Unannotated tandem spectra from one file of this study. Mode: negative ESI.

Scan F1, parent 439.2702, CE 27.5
277.2174:100 59.0125:42 331.2281:29 71.0126:24 291.2320:22 271.2272:15 319.2284:14 113.0228:13 75.0074:12 278.2206:12 277.1892:8 71.0630:7 73.0282:7 85.0281:6

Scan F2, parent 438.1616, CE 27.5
59.0126:100 61.9871:100 71.0126:10 60.0159:6 85.0285:5 146.0449:5 101.0232:4 113.0238:4 73.0281:4 102.0551:4 335.2065:3 209.0442:2 75.0074:2 241.1442:2

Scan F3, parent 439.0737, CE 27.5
96.9588:100 96.9684:75 78.9578:43

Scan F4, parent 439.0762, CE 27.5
96.9685:100 96.9590:88 78.9578:45

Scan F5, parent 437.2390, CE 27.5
59.0125:100 335.2072:11 71.0125:6 101.0231:4 85.0282:3 113.0235:2

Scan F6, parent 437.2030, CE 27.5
71.0126:100 59.0125:79 89.0232:64 101.0232:52 85.0283:38 113.0233:26 437.2017:23 131.0341:23 73.0282:22 161.0449:20 177.0914:17 179.0706:17 305.1601:15 149.0444:15

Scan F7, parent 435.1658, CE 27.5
59.0125:100 165.0184:100 195.0655:74 180.0420:56 255.0660:53 149.0235:44 225.0766:42 179.0342:38 119.0491:27 153.0184:23 329.0869:23 71.0125:22 387.1450:18 109.0284:16

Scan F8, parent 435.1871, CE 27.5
435.1866:100 185.1176:68 287.1501:67 59.0125:60 227.1283:25 249.0616:17 113.0233:15 85.0282:14 75.0075:13 71.0125:12 269.1394:7 99.0075:7 165.0397:5 87.0074:5

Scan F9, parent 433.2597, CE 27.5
145.0286:100 433.2597:28 119.0492:24 117.0335:18 163.0393:17 287.2229:7 146.0319:5 269.2125:2

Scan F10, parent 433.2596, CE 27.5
145.0286:100 433.2595:28 119.0492:26 163.0393:18 117.0336:18 287.2228:8 146.0322:4 269.2119:2

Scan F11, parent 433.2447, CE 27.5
59.0125:100 391.2339:12 71.0126:12 101.0232:7 373.2239:7 113.0235:6 85.0283:5 89.0233:4 73.0282:3 229.1803:3 83.0126:2 161.0447:2

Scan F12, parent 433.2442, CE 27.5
59.0126:100 71.0126:54 101.0233:32 89.0232:31 113.0234:22 433.2451:19 85.0283:19 161.0447:16 119.0339:15 73.0282:10 179.0550:7 271.1914:6 69.9409:5 83.0125:5

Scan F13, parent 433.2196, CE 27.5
131.0452:100 113.0346:33 114.0186:26 70.0285:6 95.0240:6 59.0125:6 69.9050:4 111.0191:2 71.0125:2 71.0238:2 132.0289:2 132.0484:2

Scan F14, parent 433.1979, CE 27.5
335.1248:100 148.0395:77 291.1351:53 273.1244:50 124.0757:48 122.0601:36 150.0552:22 166.0502:21 136.0396:15 168.0659:14 433.1964:12 317.1138:11 231.1135:11 120.0446:10

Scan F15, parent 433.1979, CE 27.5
335.1248:100 148.0395:61 122.0602:40 273.1245:39 291.1353:38 124.0759:34 166.0501:17 168.0658:16 317.1143:12 59.0125:12 150.0551:11 94.0649:10 336.1288:8 136.0397:8

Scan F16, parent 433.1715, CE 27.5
433.1712:100 249.0613:41 59.0125:37 113.0233:34 85.0283:31 71.0126:29 75.0075:28 183.1019:25 139.1119:16 99.0076:15 69.0333:13 267.0722:13 87.0076:11 57.0333:9

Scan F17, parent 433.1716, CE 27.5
433.1710:100 113.0234:44 59.0125:40 139.1119:38 85.0283:38 71.0125:30 201.1126:28 75.0075:25 99.0076:17 227.1649:16 183.1022:13 87.0076:12 57.0332:9 95.0126:9

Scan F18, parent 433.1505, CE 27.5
59.0125:100 433.1505:36 373.1298:17 418.1259:8 403.1464:6 95.0127:6 139.0026:5 193.0498:5 123.0077:5 358.1068:5 178.0264:5 71.0126:4 403.1016:3 374.1331:2

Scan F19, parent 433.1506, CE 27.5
59.0125:100 433.1508:29 373.1295:16 418.1267:7 139.0029:5 403.1459:5 95.0126:5 193.0497:5 123.0076:4 71.0126:3 178.0264:3 358.1046:3 207.0652:2 113.0234:2

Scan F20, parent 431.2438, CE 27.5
145.0286:100 119.0492:29 431.2434:23 163.0393:20 117.0335:17 285.2069:7 146.0317:4 59.0126:3 121.0286:2 263.2011:2

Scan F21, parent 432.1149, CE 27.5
267.0722:100 138.0551:44 113.0234:21 249.0617:19 71.0125:19 85.0283:19 59.0126:19 123.0313:12 75.0074:10 99.0075:8 87.0075:6 139.0390:6 432.1164:6 72.9918:5

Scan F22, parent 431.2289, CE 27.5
59.0125:100 71.0126:8 101.0232:4 311.0561:4 389.2187:4 85.0282:4 113.0231:4 73.0283:3 283.0616:3 89.0232:2

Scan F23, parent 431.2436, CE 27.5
145.0286:100 119.0492:27 431.2440:24 117.0335:19 163.0392:18 285.2072:9 152.9948:7 146.0320:5 78.9578:4 263.2013:2

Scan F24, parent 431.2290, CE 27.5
59.0126:100 268.0377:33 71.0125:20 269.0451:16 389.2184:16 101.0233:14 89.0232:13 73.0282:9 113.0234:9 85.0283:7 119.0339:6 267.0292:5 83.0126:4 161.0446:4

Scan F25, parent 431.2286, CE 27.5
59.0126:100 71.0126:25 101.0233:17 73.0282:15 113.0233:13 89.0232:12 85.0283:7 83.0126:4 249.0613:4 119.0340:4 161.0448:4 87.0074:2 138.0186:2 75.0077:2

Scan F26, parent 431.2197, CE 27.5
152.9949:100 78.9578:69 431.2198:7 96.9684:5 59.0126:5 171.0061:3

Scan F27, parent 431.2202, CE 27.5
152.9949:100 78.9578:61 96.9684:7 171.0056:4 431.2198:3 59.0125:2 150.9794:2

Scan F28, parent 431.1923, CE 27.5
59.0125:100 431.1933:90 71.0126:33 73.0282:27 101.0232:21 209.1176:15 389.1813:13 113.0233:10 89.0231:8 85.0283:8 83.0126:7 371.1702:6 249.0614:4 161.0444:4

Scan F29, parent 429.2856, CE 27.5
59.0125:100 96.9588:9 295.2281:7 78.9578:2 171.0056:2

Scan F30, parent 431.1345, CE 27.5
59.0125:100 357.1343:75 161.0236:53 176.0470:46 339.0875:21 71.0126:19 221.0817:16 354.1106:15 175.0393:14 205.0500:13 191.0343:12 101.0234:11 113.0234:10 358.1386:9

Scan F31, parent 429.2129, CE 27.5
59.0126:100 71.0126:9 113.0234:8 101.0233:5 89.0232:5 387.2029:4 73.0283:3 85.0283:3 369.1917:3 161.0449:2

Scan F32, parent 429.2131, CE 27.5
59.0125:100 71.0126:17 207.1385:14 101.0232:12 73.0282:10 387.2027:9 113.0233:7 369.1918:6 57.0333:6 85.0281:6 161.0444:5 89.0232:5 225.1490:4 83.0126:3

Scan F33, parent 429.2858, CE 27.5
59.0125:100 295.2278:8 70.0907:5

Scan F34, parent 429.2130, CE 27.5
59.0125:100 116.9274:4 115.9198:3 99.9246:2

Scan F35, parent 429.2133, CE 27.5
59.0125:100 71.0126:13 101.0232:9 387.2022:9 113.0234:9 89.0232:8 85.0283:5 369.1917:5 73.0283:4 225.1493:4 119.0339:4 205.1228:3 161.0448:2

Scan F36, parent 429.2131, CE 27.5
59.0125:100 121.0285:11 71.0126:10 113.0232:6 101.0233:6 73.0282:5 300.0275:5 89.0233:5 85.0283:3 271.0261:2 369.1936:2 387.2057:2

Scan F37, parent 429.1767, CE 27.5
59.0125:100 223.1335:38 267.1237:29 71.0125:19 225.1491:18 101.0232:13 387.2025:12 89.0232:10 187.1120:8 73.0282:8 163.1120:8 113.0234:8 107.0492:7 161.0966:6

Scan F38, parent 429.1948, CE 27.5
115.9196:100 116.9275:6 172.9540:6 116.9197:5 99.9246:5 429.1958:4 100.9324:2

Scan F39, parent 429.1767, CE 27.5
59.0125:100 223.1336:70 267.1237:60 71.0126:16 187.1124:15 107.0491:13 89.0232:13 161.0962:11 101.0233:7 113.0232:7 205.1227:7 429.1769:7 268.1271:6 87.0076:5

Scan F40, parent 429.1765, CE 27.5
59.0125:100 429.1767:43 73.0282:16 71.0126:15 101.0232:12 207.1021:9 387.1661:8 93.0333:6 89.0232:5 113.0233:5 83.0125:4 163.1114:3 85.0284:2 369.1559:2

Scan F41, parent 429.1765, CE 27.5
59.0125:100 223.1336:48 267.1238:34 71.0126:16 255.0296:10 101.0234:8 187.1123:8 284.0331:8 113.0233:7 89.0234:7 107.0491:7 85.0284:6 227.0347:6 137.0233:5

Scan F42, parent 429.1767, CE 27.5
59.0125:100 267.1239:44 223.1335:43 71.0126:16 207.1385:10 101.0231:10 225.1490:9 113.0230:8 89.0231:8 187.1124:6 205.1221:5 73.0283:5 57.0333:5 87.0077:5

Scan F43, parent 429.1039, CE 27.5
267.0721:100 113.0234:35 161.0236:30 429.1035:30 135.0443:26 85.0283:23 71.0126:22 59.0125:17 75.0076:13 179.0341:10 133.0287:9 99.0076:8 89.0232:8 87.0075:8

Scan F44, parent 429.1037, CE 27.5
267.0720:100 429.1033:32 161.0235:28 113.0233:26 71.0125:21 85.0283:20 135.0442:19 59.0125:15 75.0074:9 179.0340:9 133.0285:8 87.0076:8 89.0232:7 249.0615:6

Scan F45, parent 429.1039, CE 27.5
267.0722:100 59.0126:45 429.1047:38 113.0234:32 71.0126:29 161.0236:23 85.0283:23 249.0615:21 135.0443:20 179.0344:15 75.0075:12 87.0075:9 89.0232:8 99.0075:7

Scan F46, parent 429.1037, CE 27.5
267.0721:100 59.0125:55 429.1034:46 113.0233:42 71.0126:41 249.0614:38 85.0283:31 161.0236:26 179.0341:25 135.0443:23 75.0075:22 89.0232:14 87.0075:13 109.0284:11

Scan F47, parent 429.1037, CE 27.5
267.0720:100 59.0125:83 71.0125:39 429.1054:38 113.0233:36 161.0235:24 135.0443:22 85.0282:21 163.1120:19 73.0282:14 75.0075:12 284.0321:11 101.0232:11 255.0294:11

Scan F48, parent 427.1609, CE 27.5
59.0125:100 163.0756:8 148.0520:8

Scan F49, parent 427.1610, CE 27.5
57.0333:100 209.0814:46 99.0440:31 194.0578:21 179.0342:21 59.0125:19 101.0233:15 161.0236:11 81.0333:11 165.0912:10 176.0470:9 153.0913:7 96.9591:4 357.1548:4

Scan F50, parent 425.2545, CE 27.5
59.0125:100 71.0125:3

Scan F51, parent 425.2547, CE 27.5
59.0125:100 291.1982:4

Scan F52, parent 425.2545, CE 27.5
59.0125:100 291.1959:5 309.2084:3 89.9243:2 90.9320:2 381.2410:2

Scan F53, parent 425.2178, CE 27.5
309.2071:100 71.0126:37 291.1967:26 115.0026:17 310.2104:11 72.9919:10 133.0132:6 407.2078:4 247.2074:4 292.2003:3 221.1545:2 165.1278:2 181.1225:2

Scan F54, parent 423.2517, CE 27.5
255.2327:100 423.2519:13 78.9578:11 167.0106:10 110.9842:9 256.2363:8 185.0215:2

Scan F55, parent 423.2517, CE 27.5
255.2327:100 78.9578:12 423.2515:12 167.0106:10 110.9841:9 256.2362:8 185.0215:3

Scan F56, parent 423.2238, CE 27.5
59.0125:100 96.9588:3 71.0124:2

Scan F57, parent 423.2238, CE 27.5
423.2235:100 291.1815:86 71.0126:70 101.0232:67 59.0125:57 73.0282:38 85.0282:35 113.0233:26 161.0449:25 99.0076:19 89.0231:18 83.0126:15 57.0332:9 55.0176:8

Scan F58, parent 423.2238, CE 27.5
59.0125:100 96.9588:3 71.0124:2

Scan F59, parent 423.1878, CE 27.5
423.1872:100 173.1174:98 59.0125:55 85.0282:31 71.0126:30 113.0233:27 249.0616:25 75.0074:19 89.0232:12 99.0075:12 114.0185:11 101.0234:10 96.9589:9 72.9919:9

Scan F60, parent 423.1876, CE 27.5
59.0125:100 381.1766:36 249.1341:33 101.0232:27 71.0126:26 423.1854:26 73.0282:23 85.0283:15 113.0233:12 99.0077:9 161.0446:8 83.0126:6 89.0232:6 96.9589:6

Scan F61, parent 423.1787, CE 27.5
59.0126:100 71.0125:34 423.1843:31 101.0231:15 85.0282:13 73.0282:13 96.9588:12 75.0076:10 89.0235:10 173.1182:9 99.0078:8 50.0075:7 100.9797:7 87.0076:7

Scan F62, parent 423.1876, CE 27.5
59.0125:100 381.1766:36 249.1341:33 101.0232:27 71.0126:26 423.1854:26 73.0282:23 85.0283:15 113.0233:12 99.0077:9 161.0446:8 83.0126:6 89.0232:6 96.9589:6

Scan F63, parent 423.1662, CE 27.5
205.1228:100 59.0125:51 279.1238:48 187.1124:47 57.0333:39 139.0755:30 235.1337:23 99.0440:17 125.0234:16 122.0363:14 97.0283:13 137.0599:12 109.0648:11 109.0285:10

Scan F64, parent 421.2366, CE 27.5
403.2491:100 233.1546:69 88.9867:24 125.0963:17 404.2532:13 121.0282:10 59.0126:10 207.0995:10 211.1338:8 234.1581:7 89.0235:7 219.1005:6 385.2379:6 251.1653:6

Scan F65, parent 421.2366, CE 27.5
403.2491:100 233.1546:69 88.9867:24 125.0963:17 404.2532:13 121.0282:10 59.0126:10 207.0995:10 211.1338:8 234.1581:7 89.0235:7 219.1005:6 385.2379:6 251.1653:6

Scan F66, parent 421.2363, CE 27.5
185.0213:100 110.9842:59 78.9578:40 253.2171:28 167.0106:13 421.2359:10 152.9948:3 254.2212:2 186.0244:2

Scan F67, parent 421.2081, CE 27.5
59.0125:100 71.0125:5 101.0231:4 73.0282:4 185.1176:3 113.0235:2

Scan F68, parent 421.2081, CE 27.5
59.0125:100 71.0125:4 101.0230:2

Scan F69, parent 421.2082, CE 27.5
59.0125:100 319.1766:9 71.0125:5 361.1881:4 101.0232:4 185.1185:3 89.0233:3 121.0286:3 85.0284:2

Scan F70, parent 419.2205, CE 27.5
59.0126:100 71.5822:90 389.8297:51 137.5260:48 101.6142:47 78.5216:47 254.9278:45 83.1359:42

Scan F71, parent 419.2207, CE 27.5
88.9870:100 59.0125:100 407.8231:40 75.0069:38 142.8562:38

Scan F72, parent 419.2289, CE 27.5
59.0125:100 69.9313:3

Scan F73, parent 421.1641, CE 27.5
277.1226:100 146.0814:86 59.0125:54 421.1687:28 71.0126:18 217.1191:18 71.0490:17 101.0235:14 89.0233:13 70.0286:10 130.0320:9 119.0338:8 85.0284:8 57.0332:8

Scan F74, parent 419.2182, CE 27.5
304.1919:100 160.0760:27 114.0186:27 419.2192:23 134.0965:20 59.0125:14 242.1912:14 87.0439:11 305.1956:10 70.0285:10 260.2022:7 178.0866:6 268.1707:5 132.0812:5

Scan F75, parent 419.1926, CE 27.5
59.0125:100 71.0126:5 73.0283:4 101.0232:3 165.0915:2 281.0943:2 85.0283:2 89.0232:2

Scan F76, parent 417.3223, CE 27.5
59.0125:100 289.0557:55 225.9609:21 179.1933:20 52.0344:20 177.9714:19 341.8743:19 164.8243:19 300.3580:18 232.9054:18 104.9920:18

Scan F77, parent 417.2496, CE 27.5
71.0126:100 59.0125:71 101.0232:65 161.0447:43 113.0233:41 85.0282:40 89.0232:37 417.2500:30 73.0282:25 119.0339:15 83.0126:11 99.0076:10 159.0290:9 95.0127:8

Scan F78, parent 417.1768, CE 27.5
59.0125:100 174.0161:6 142.9979:5 367.1406:5 71.0127:3 211.1335:2 95.0128:2 173.0088:2 311.9550:2

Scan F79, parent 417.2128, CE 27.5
59.0125:100

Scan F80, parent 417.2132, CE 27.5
59.0126:100

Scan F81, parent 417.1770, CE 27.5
59.0125:100 161.0446:27 71.0126:25 101.0233:20 113.0233:14 357.1554:13 85.0282:12 417.1768:9 73.0281:9 89.0229:5 99.0076:4 165.0912:4 143.0339:3 83.0126:2

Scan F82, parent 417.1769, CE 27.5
59.0125:100 71.0126:49 101.0233:47 73.0282:42 417.1759:32 83.0126:16 89.0232:16 113.0233:13 85.0283:9 161.0448:9 331.1762:7 119.0340:6 399.1653:5 177.0910:4

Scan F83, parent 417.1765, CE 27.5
59.0126:100 174.0160:7 367.1398:6 71.0125:3 142.9976:3 211.1340:3 193.1229:3 221.1181:2 307.1157:2 99.0077:2 173.0083:2 60.0157:2

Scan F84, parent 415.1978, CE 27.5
59.0126:100 73.0282:40 71.0126:38 101.0233:32 415.1975:28 89.0232:16 83.0126:11 113.0235:11 373.1867:8 85.0283:7 119.0339:6 193.1233:5 161.0446:5 355.1768:3

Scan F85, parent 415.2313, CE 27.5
337.2173:100 77.0054:76 338.2204:13 415.2309:9 74.9897:6 163.1120:3 147.0807:2 187.1128:2 309.2212:2

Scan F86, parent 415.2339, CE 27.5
59.0125:100 71.0125:4 85.0283:2 113.0233:2 101.0234:2

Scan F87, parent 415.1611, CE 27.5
165.0396:100 59.0125:53 75.0075:43 223.1335:36 415.1604:17 129.0183:11 267.1239:8 55.0176:8 147.0289:6 71.0125:5 101.0231:3 89.0231:3 166.0430:3 224.1367:3

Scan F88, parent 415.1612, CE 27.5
59.0125:100 249.0615:91 267.0721:78 415.1609:72 113.0234:58 165.0913:52 71.0126:50 85.0283:50 121.1012:43 75.0075:42 99.0076:24 87.0075:17 95.0127:14 72.9919:13

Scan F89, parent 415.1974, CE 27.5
59.0125:100 73.0282:72 101.0232:67 71.0125:64 83.0126:23 89.0232:18 113.0233:17 415.1974:15 373.1862:10 193.1226:9 161.0448:9 85.0282:8 119.0339:7 143.0341:4

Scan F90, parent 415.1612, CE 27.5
165.0397:100 59.0125:61 75.0075:35 223.1334:25 71.0125:12 129.0182:9 89.0232:8 101.0232:8 55.0176:6 267.1235:6 415.1577:6 147.0289:6 113.0235:6 85.0283:4

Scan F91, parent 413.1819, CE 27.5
59.0125:100 132.0443:3 369.2191:3 113.0236:2 163.0758:2 71.0126:2

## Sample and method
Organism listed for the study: Sesbania cannabina
MS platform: Q Exactive
Project: Reference metabolome of Sesbania cannabina, several tissues, redundant spectra removed
